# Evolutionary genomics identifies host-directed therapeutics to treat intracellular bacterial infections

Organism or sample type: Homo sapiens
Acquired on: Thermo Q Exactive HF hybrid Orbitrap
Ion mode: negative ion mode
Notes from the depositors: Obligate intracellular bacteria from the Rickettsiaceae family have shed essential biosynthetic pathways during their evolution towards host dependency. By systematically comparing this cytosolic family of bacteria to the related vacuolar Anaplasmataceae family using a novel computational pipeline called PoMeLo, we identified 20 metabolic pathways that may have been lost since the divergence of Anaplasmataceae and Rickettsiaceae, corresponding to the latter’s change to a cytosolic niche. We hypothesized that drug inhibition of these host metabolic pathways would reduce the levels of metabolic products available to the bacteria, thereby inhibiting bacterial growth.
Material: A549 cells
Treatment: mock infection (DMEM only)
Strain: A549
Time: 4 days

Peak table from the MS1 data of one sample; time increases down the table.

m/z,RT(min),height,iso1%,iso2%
652.5252,5.53,2.2e5,-,-
445.3539,5.54,4.8e5,-,-
800.3194,5.54,4.3e5,43,-
784.3523,5.54,3.7e5,-,-
1492.0757,5.54,3.5e5,92,-
352.2130,5.54,3.4e5,-,-
807.5682,5.54,2.9e5,-,-
730.5397,5.54,1.8e5,-,-
811.5709,5.55,1.2e6,-,-
1494.0307,5.55,4.3e5,91,55
798.3679,5.55,3.8e5,-,-
1462.0350,5.55,3.8e5,118,-
702.3656,5.55,3.4e5,-,-
1536.0619,5.55,2.7e5,-,-
1504.0731,5.56,5.0e5,91,-
659.5031,5.56,2.6e5,-,-
1444.0184,5.56,2.4e5,-,-
1532.1104,5.56,3.3e5,-,-
439.3068,5.56,3.0e5,-,-
875.5956,5.57,2.8e5,-,-
726.5098,5.58,7.4e5,-,-
768.5566,5.58,2.6e5,-,-
836.5825,5.59,1.1e6,62,-
1534.1265,5.59,3.3e5,-,-
1432.0699,5.59,2.3e5,91,-
295.2278,5.59,1.9e5,-,-
766.3430,5.59,2.1e5,-,-
780.3570,5.59,2.1e5,-,-
568.4952,5.60,1.7e6,44,8
874.5917,5.60,9.4e5,-,-
565.4959,5.60,6.6e5,37,-
489.3955,5.60,3.1e5,35,-
585.4859,5.61,8.1e5,36,-
757.5516,5.61,7.2e5,44,-
522.4894,5.61,4.7e5,52,-
1493.1329,5.61,2.5e5,83,-
1559.1389,5.61,2.2e5,134,-
754.3415,5.61,2.1e5,-,-
413.3639,5.61,2.0e5,-,-
742.5316,5.62,1.3e6,-,-
